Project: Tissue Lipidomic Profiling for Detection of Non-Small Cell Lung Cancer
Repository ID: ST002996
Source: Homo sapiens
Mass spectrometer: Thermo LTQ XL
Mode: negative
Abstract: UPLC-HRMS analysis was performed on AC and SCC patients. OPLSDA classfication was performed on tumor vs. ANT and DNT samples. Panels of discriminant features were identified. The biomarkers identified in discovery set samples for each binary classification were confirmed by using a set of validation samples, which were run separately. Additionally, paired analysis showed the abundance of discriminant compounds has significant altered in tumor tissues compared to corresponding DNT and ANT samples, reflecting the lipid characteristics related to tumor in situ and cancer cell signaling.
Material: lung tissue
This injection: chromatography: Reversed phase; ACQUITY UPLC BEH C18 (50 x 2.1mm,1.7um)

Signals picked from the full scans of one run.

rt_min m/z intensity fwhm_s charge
1.36 461.2931 1.3e5 15 -
1.36 465.3185 6.4e4 12 -
1.36 142.0228 5.3e4 23 -
1.39 496.3760 1.5e5 15 -
1.39 842.9408 1.3e5 9 -
1.39 144.1018 1.0e5 10 -
1.39 309.2801 9.3e4 7 -
1.39 498.3806 8.9e4 10 -
1.39 219.0411 8.1e4 24 -
1.39 796.9339 6.2e4 7 -
1.39 172.0143 5.2e4 23 -
1.43 146.9647 9.1e4 10 -
1.43 210.0302 6.7e4 27 -
1.46 585.3407 4.3e5 14 1
1.46 250.0443 7.3e4 48 -
1.46 179.0351 5.0e4 16 -
1.48 636.3501 3.8e5 10 1
1.48 612.3891 2.3e5 12 1
1.48 182.0463 1.9e5 91 -
1.48 560.3329 1.0e5 12 -
1.48 218.0465 6.0e4 30 -
1.48 821.5266 5.6e4 25 -
1.50 171.0667 1.9e5 254 -
1.50 488.3149 1.8e5 14 -
1.50 642.3628 1.5e5 12 1
1.50 117.0191 1.5e5 49 -
1.50 248.0822 1.2e5 28 -
1.50 265.0543 1.1e5 5 -
1.50 126.0184 9.6e4 55 -
1.50 453.3067 7.0e4 20 -
1.50 205.0513 6.8e4 85 -
1.50 262.0444 6.6e4 17 -
1.50 235.9258 5.5e4 14 -
1.52 141.0195 5.0e5 252 -
1.52 239.0282 4.8e5 72 -
1.52 297.2435 4.4e5 12 -
1.52 266.0881 3.7e5 15 -
1.52 327.2331 3.5e5 14 -
1.52 354.2475 3.3e5 12 -
1.52 311.1155 2.8e5 15 -
1.52 159.0302 2.6e5 125 -
1.52 558.3334 2.3e5 13 -
1.52 391.2855 2.3e5 12 -
1.52 207.0674 2.3e5 19 -
1.52 323.2593 2.2e5 13 -
1.52 618.3625 1.7e5 8 -
1.52 278.0394 1.6e5 52 -
1.52 594.3778 1.6e5 12 -
1.52 292.0552 1.5e5 40 -
1.52 466.3624 1.5e5 13 -
1.52 187.9410 1.5e5 17 -
1.52 265.0735 1.4e5 24 -
1.52 197.0658 1.3e5 29 -
1.52 112.9883 1.3e5 32 -
1.52 198.0665 1.0e5 51 -
1.52 210.0414 9.0e4 35 -
1.52 198.0778 8.6e4 110 -
1.52 101.0230 8.3e4 10 -
1.52 507.3695 7.4e4 10 -
1.52 191.0565 7.2e4 35 -
1.52 136.0392 7.1e4 49 -
1.52 698.3198 6.7e4 5 -
1.56 132.8666 4.5e5 49 -
1.56 278.0929 3.8e5 22 -
1.56 443.3165 2.9e5 11 -
1.56 349.2420 2.8e5 10 -
1.56 301.0848 2.7e5 17 -
1.56 160.0506 2.6e5 252 -
1.56 473.2822 2.2e5 14 -
1.56 321.2107 2.0e5 13 -
1.56 314.2161 2.0e5 11 -
1.56 197.0462 2.0e5 184 -
1.56 489.3593 1.7e5 13 -
1.56 356.2631 1.7e5 13 -
1.56 196.9097 1.6e5 19 -
1.56 150.0297 1.6e5 22 -
1.56 117.0195 1.5e5 48 -
1.56 535.4003 1.4e5 13 -
1.56 459.2946 1.4e5 13 -
1.56 175.0615 1.3e5 58 -
1.56 746.4621 1.2e5 7 -
1.56 307.0666 1.0e5 20 -
1.56 281.1048 9.8e4 26 -
1.56 271.0742 9.7e4 10 -
1.56 339.1105 9.5e4 14 -
1.56 453.3591 9.3e4 12 -
1.56 175.0504 9.1e4 116 -
1.56 203.0566 8.2e4 111 -
1.56 200.0822 7.7e4 56 -
1.56 178.0613 6.7e4 65 -
1.56 232.0625 6.1e4 44 -
1.59 132.0191 5.1e5 244 -
1.59 163.0601 5.0e5 17 -
1.59 358.2423 4.5e5 14 1
1.59 471.3327 3.9e5 10 1
1.59 242.1758 3.6e5 14 -
1.59 419.3168 3.5e5 13 1
1.59 517.3902 3.2e5 11 1
1.59 182.0351 3.0e5 252 -
1.59 480.3390 3.0e5 10 -
1.59 120.0781 2.9e5 9 -
1.59 143.0353 2.8e5 215 -
1.59 439.3431 2.8e5 12 -
1.59 480.2634 2.6e5 8 3
1.59 235.0625 2.5e5 18 -
1.59 409.2728 2.2e5 12 -
1.59 390.2688 2.1e5 12 -
1.59 139.0059 2.1e5 18 -
1.59 491.3739 2.1e5 11 -
1.59 122.0235 2.0e5 240 -
1.59 231.9313 2.0e5 17 -
1.59 236.1050 2.0e5 14 -
1.59 437.3277 1.9e5 11 -
1.59 384.2581 1.8e5 13 -
1.59 149.0345 1.8e5 45 -
1.59 185.0348 1.4e5 17 -
1.59 227.0569 1.4e5 16 -
1.59 480.0196 1.4e5 12 -
1.59 509.3846 1.3e5 14 -
1.59 511.4001 1.3e5 11 -
1.59 367.2643 1.3e5 16 -
1.59 115.0023 1.2e5 15 -
1.59 266.0395 1.2e5 19 -
1.59 210.0667 1.1e5 31 -
1.59 111.0074 1.1e5 11 -
1.59 173.0347 1.1e5 128 -
1.59 190.0614 1.0e5 28 -
1.59 425.3274 1.0e5 12 -
1.59 284.2675 9.5e4 24 -
1.59 300.0888 9.0e4 14 -
1.59 177.0402 8.9e4 61 -
1.59 110.0234 8.8e4 69 -
1.59 129.0544 8.7e4 125 -
1.63 463.3430 5.5e5 13 1
1.63 548.2970 4.8e5 10 -
1.63 524.3262 4.6e5 8 -
1.63 115.9193 4.6e5 11 -
1.63 157.0509 4.0e5 247 -
1.63 131.0352 3.9e5 228 -
1.63 285.2435 3.8e5 11 -
1.63 465.3592 3.8e5 13 -
1.63 413.2719 3.7e5 5 -
1.63 162.9814 3.4e5 237 -
1.63 134.8637 3.4e5 69 -
1.63 313.2385 3.1e5 10 -
1.63 135.0188 3.0e5 31 -
1.63 140.0242 3.0e5 108 -
1.63 133.0395 3.0e5 260 -
1.63 185.0461 2.9e5 133 -
1.63 329.2487 2.8e5 8 -
1.63 772.4776 2.6e5 10 1
1.63 167.0354 2.6e5 258 -
1.63 169.0510 2.5e5 249 -
1.63 309.1743 2.2e5 15 -
1.63 143.0239 2.2e5 132 -
1.63 184.0508 2.1e5 200 -
1.63 437.2683 2.0e5 20 -
1.63 337.2056 2.0e5 13 -
1.63 449.2826 1.9e5 12 -
1.63 353.2004 1.9e5 13 -
1.63 494.3261 1.9e5 8 -
1.63 174.0300 1.9e5 28 -
1.63 223.0621 1.7e5 75 -
1.63 273.0606 1.7e5 26 -
1.63 112.9801 1.7e5 27 -
1.63 670.3747 1.7e5 5 -
1.63 199.0619 1.7e5 99 -
1.63 433.3325 1.6e5 12 -
1.63 428.2700 1.6e5 12 -
1.63 383.3169 1.6e5 13 -
1.63 201.0411 1.6e5 36 -
1.63 407.3172 1.6e5 13 -
1.63 174.0663 1.5e5 79 -
1.63 116.9271 1.5e5 12 -
1.63 135.9698 1.5e5 14 -
1.63 215.0568 1.4e5 19 -
1.63 297.1531 1.4e5 12 -
1.63 370.2788 1.4e5 8 -
1.63 170.0462 1.3e5 67 -
1.63 144.9906 1.3e5 29 -
1.63 186.0665 1.3e5 237 -
1.63 189.0410 1.3e5 24 -
1.63 421.2271 1.3e5 12 -
1.63 187.0371 1.2e5 10 -
1.63 159.0190 1.2e5 77 -
1.63 459.0599 1.2e5 55 -
1.63 191.0454 1.1e5 31 -
1.63 212.0571 1.1e5 38 -
1.63 221.1542 1.0e5 15 -
1.63 214.0616 1.0e5 15 -
1.63 213.0775 9.9e4 24 -
1.63 189.0567 9.7e4 15 -
1.63 188.0093 9.4e4 15 -
1.63 259.0449 9.2e4 27 -
1.63 609.4918 9.2e4 7 -
1.63 226.0617 8.4e4 12 -
1.63 198.0302 8.3e4 95 -
1.63 216.0409 8.1e4 20 -
1.63 200.0570 7.5e4 28 -
1.63 139.0137 7.5e4 27 -
